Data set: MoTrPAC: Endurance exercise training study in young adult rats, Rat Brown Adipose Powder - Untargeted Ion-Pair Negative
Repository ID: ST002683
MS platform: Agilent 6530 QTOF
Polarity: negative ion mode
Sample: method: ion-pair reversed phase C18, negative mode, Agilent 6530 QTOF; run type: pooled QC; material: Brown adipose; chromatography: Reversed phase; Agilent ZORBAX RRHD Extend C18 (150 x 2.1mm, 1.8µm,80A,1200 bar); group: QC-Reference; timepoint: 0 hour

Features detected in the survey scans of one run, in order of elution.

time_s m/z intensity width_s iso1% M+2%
407 477.008 5.6e3 7 - -
407 99.926 5.0e3 43 - -
407 442.981 4.3e3 10 - -
407 302.983 4.1e3 12 - -
407 354.994 3.8e3 4 - -
407 524.982 3.8e3 12 - -
407 194.937 3.2e3 14 - -
407 384.983 3.2e3 14 - -
407 404.964 2.4e3 8 - -
407 293.176 2.2e3 76 - -
407 420.936 2.0e3 7 - -
408 382.989 8.4e3 16 - -
408 467.023 8.1e3 15 20 -
408 445.046 7.7e3 5 - -
408 385.021 7.0e3 20 - -
408 320.968 6.9e3 12 - -
408 215.054 6.5e3 6 - -
408 426.077 6.2e3 8 - -
408 457.005 5.4e3 6 - -
408 352.956 4.5e3 5 - -
408 503.007 4.5e3 6 - -
408 162.996 4.3e3 7 - -
408 366.994 3.9e3 15 - -
408 448.997 3.4e3 10 - -
408 319.019 3.4e3 7 - -
408 402.970 3.1e3 8 - -
408 444.970 3.1e3 8 - -
409 427.013 8.0e3 6 - -
409 543.084 7.9e3 3 - -
409 417.056 7.8e3 6 - -
409 511.047 7.7e3 6 34 -
409 287.027 7.0e3 5 - -
409 429.044 6.4e3 6 - -
409 549.024 6.0e3 13 - -
409 446.998 5.5e3 5 - -
409 491.028 5.0e3 5 - -
409 487.011 4.5e3 5 - -
409 284.989 4.4e3 7 - -
409 335.065 4.2e3 8 - -
409 509.026 4.2e3 8 - -
